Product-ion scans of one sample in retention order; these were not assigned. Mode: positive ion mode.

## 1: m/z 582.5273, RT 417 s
mz,intensity
547.472,999
285.242,551
337.274,491
311.258,89
339.288,85
283.226,72
565.480,72
263.236,32

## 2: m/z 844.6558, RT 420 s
mz,intensity
786.602,999
844.650,278
184.073,109

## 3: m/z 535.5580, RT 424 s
mz,intensity
265.272,999
264.269,923
517.518,271
283.283,150
282.280,136
252.269,93
253.272,91
505.518,79

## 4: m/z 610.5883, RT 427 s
mz,intensity
610.588,999
575.487,224
59.063,121
575.508,103
339.284,90
311.260,79
312.262,52
369.342,47
338.276,30
337.267,18
313.262,17
593.487,16
283.264,11
534.522,8

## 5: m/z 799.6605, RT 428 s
mz,intensity
184.073,999
185.075,264
756.505,242
781.616,150
786.598,130
186.078,109
658.522,68
784.582,67
763.606,66
797.109,60
658.557,54
781.657,52
740.524,47
764.604,42

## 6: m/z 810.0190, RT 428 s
mz,intensity
184.073,999
750.518,312
807.640,275
785.637,210
807.614,168
782.607,168
785.680,143
760.615,116
626.530,90
604.542,89
781.606,84
626.511,73
783.628,67
781.646,67
759.642,66
807.664,66
749.496,66
750.567,49
748.532,49
185.077,49
651.532,46
626.563,38
787.615,34
785.661,34
748.584,33
626.587,30
625.510,30

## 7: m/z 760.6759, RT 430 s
mz,intensity
184.073,999
185.075,405
742.630,141
125.000,65
758.211,60

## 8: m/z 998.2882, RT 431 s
mz,intensity
998.288,999
355.070,201
371.101,199
429.088,150
445.117,133
963.249,131
281.053,57
503.107,55
341.016,50
519.137,35
947.225,23
267.001,19
981.603,18
223.062,17
221.081,12
784.586,12
207.035,12
762.625,11
725.178,10
297.074,9
341.041,9
763.586,8
820.605,8
782.625,8
791.612,7
593.152,7

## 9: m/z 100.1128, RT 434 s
mz,intensity
55.058,999
100.114,890
83.087,811
53.042,37

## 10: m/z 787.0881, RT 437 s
mz,intensity
184.074,999
185.076,121
125.000,35
768.647,31

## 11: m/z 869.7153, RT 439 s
mz,intensity
811.669,999
184.073,171
869.718,145

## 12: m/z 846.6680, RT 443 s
mz,intensity
788.614,999
184.074,119

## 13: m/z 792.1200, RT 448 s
mz,intensity
788.622,999
184.073,784
773.652,682
762.595,234
736.567,230
185.077,185
612.567,158
186.078,142
784.590,120
786.599,93
751.544,74
606.571,60
725.482,59
627.524,46
782.538,41
762.563,41
732.477,40
751.507,37
86.095,36
789.084,31
787.677,31
783.630,31
782.580,31

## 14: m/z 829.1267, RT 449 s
mz,intensity
829.138,999
821.658,562
184.074,441
822.652,193
808.567,111
795.639,104
776.583,93
777.557,81
762.610,77
820.625,67
820.662,67
769.508,65
796.626,63
778.546,62
770.592,59
653.536,51
762.566,43
638.584,42
811.638,38
763.584,37
146.980,34
612.560,33
86.097,31
507.357,30
826.655,29
823.663,29
812.585,29
811.608,29
810.599,29
797.639,28
751.564,27

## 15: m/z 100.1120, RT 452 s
mz,intensity
55.057,999
100.114,809
83.087,804
53.042,32

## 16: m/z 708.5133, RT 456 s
mz,intensity
708.513,999
663.457,586
607.391,232
551.329,219
495.268,141
667.239,47
439.205,41
184.069,18

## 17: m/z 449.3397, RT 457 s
mz,intensity
419.311,999
449.340,526
59.064,297
410.309,154
162.949,127
419.810,54
262.261,45
350.326,37
349.200,33

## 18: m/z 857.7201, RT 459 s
mz,intensity
799.668,999
857.708,306
184.073,180

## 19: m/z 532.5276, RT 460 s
mz,intensity
532.527,999
515.415,550
151.096,465
329.214,208
143.018,152
333.298,79
89.063,70
515.451,37
515.372,27
161.028,26
133.091,23
347.222,23
115.023,22

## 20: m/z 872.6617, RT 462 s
mz,intensity
814.687,999
184.073,164
813.685,59

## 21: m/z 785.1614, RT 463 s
mz,intensity
184.074,999
782.573,409
760.594,403
760.541,202
758.555,134

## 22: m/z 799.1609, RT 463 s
mz,intensity
787.672,999
788.679,689
184.072,674
799.155,625
751.588,267
750.572,189
788.618,98
750.597,97
626.583,88
627.585,63
626.609,56
627.617,35
605.615,34
769.611,31

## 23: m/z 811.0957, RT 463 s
mz,intensity
751.584,999
627.588,799
184.074,335
626.579,171
750.580,112
787.668,86
752.582,62
808.556,47
750.553,39
787.702,33
786.588,33

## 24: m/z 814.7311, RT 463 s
mz,intensity
184.073,999
185.076,395
796.680,203
812.089,80
125.000,62

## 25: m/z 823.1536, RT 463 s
mz,intensity
809.654,999
810.648,815
823.157,533
184.072,405
776.587,293
751.581,284
777.593,282
750.576,260
652.597,160
653.599,148
814.681,101
626.588,97
627.580,77
796.670,45
652.645,41
627.562,40

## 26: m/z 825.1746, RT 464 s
mz,intensity
813.681,999
814.689,843
825.170,641
184.074,553
776.602,239
777.598,209
652.607,141
819.658,109
653.607,102
185.080,47
766.564,45
815.697,40
820.143,36

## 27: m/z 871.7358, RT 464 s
mz,intensity
813.685,999
184.074,154
871.736,146

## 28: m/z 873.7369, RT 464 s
mz,intensity
815.689,999
184.073,161
814.689,102
786.599,42
185.075,37

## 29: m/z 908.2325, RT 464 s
mz,intensity
908.240,999
371.102,216
355.071,175
445.119,120
849.666,68
429.088,63
341.019,50
281.051,44
266.998,25
223.063,21
519.147,16
519.119,14
415.040,12
297.073,12
503.111,12
850.667,11
447.095,10
184.075,9
207.027,7
521.119,7

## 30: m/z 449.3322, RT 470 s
mz,intensity
59.063,999
419.335,459
350.336,425
162.947,193
419.822,116
84.084,104
428.832,39

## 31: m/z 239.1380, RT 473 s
mz,intensity
197.097,999
163.076,691
154.086,486
155.053,376
105.037,331
84.084,297
169.100,245
152.069,202
170.083,190
127.053,164
113.046,160
128.031,142
197.141,141
84.079,138
84.046,92
77.041,88
126.107,85
110.020,53
110.032,53
102.093,51
59.056,39
180.971,34
155.091,31

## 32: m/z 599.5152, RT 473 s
mz,intensity
599.514,999
59.064,179
564.504,31
314.269,23
151.071,16

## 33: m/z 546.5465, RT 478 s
mz,intensity
546.550,999
151.096,521
89.061,112
133.091,49
333.299,46

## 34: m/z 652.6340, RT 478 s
mz,intensity
652.632,999
379.283,431
355.285,386
575.504,239
407.318,187
603.538,131
547.476,122
435.357,104
617.551,104
339.286,103
59.063,65
634.615,49
519.453,44
634.639,40
355.317,40
635.522,35
519.437,32
337.273,29
634.588,27
435.334,26
534.528,24
465.393,23
396.337,21
576.568,17
575.481,17
553.560,17
537.526,16
381.285,14
353.278,13

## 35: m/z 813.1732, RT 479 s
mz,intensity
184.073,999
801.680,740
802.688,525
813.168,491
764.595,189
765.596,129
640.596,91
641.600,80
795.668,59
811.077,41
600.618,40
650.644,38
783.671,37
632.627,32
185.078,31

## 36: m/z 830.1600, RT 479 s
mz,intensity
830.164,999
824.680,929
184.073,919
823.675,854
764.604,477
823.648,449
824.653,282
185.076,225
776.617,223
652.602,169
776.588,139
765.607,106
765.584,90
827.159,76
807.685,75
777.599,74
653.604,68
641.615,67
810.634,57
186.082,50
827.030,38
808.612,38
776.556,37
640.588,34
640.613,34
809.647,28

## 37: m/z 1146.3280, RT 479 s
mz,intensity
1146.327,999
355.070,138
371.100,114
429.089,101
445.118,89
1111.293,85
876.683,48
281.053,35
1111.264,33
836.151,31
1095.264,28
503.100,26
221.086,25
341.017,23
266.993,18
835.660,16
577.125,15
415.038,15
445.150,9
823.668,8
503.112,6
223.065,6
823.688,6
341.025,5

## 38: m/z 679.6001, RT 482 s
mz,intensity
679.599,999
59.063,230
580.589,63
602.521,56
381.300,54
382.302,41
379.282,33
380.290,29
602.602,28
603.589,27
383.325,25
581.539,25
603.608,22
602.581,22
490.399,19
262.256,15
369.344,14
135.119,14
662.544,13
578.586,11
662.575,10
489.391,9
562.578,7
100.113,7

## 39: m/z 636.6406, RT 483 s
mz,intensity
636.638,999
618.618,921
264.269,360
282.279,97
601.510,82
537.543,79
59.063,66
600.603,63
339.290,61
337.273,45
252.267,34
601.535,32

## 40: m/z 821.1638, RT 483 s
mz,intensity
821.156,999
791.619,47
618.616,30
619.617,23
600.609,18
601.611,15
818.048,13
780.564,10
762.608,9
791.096,7
378.371,6

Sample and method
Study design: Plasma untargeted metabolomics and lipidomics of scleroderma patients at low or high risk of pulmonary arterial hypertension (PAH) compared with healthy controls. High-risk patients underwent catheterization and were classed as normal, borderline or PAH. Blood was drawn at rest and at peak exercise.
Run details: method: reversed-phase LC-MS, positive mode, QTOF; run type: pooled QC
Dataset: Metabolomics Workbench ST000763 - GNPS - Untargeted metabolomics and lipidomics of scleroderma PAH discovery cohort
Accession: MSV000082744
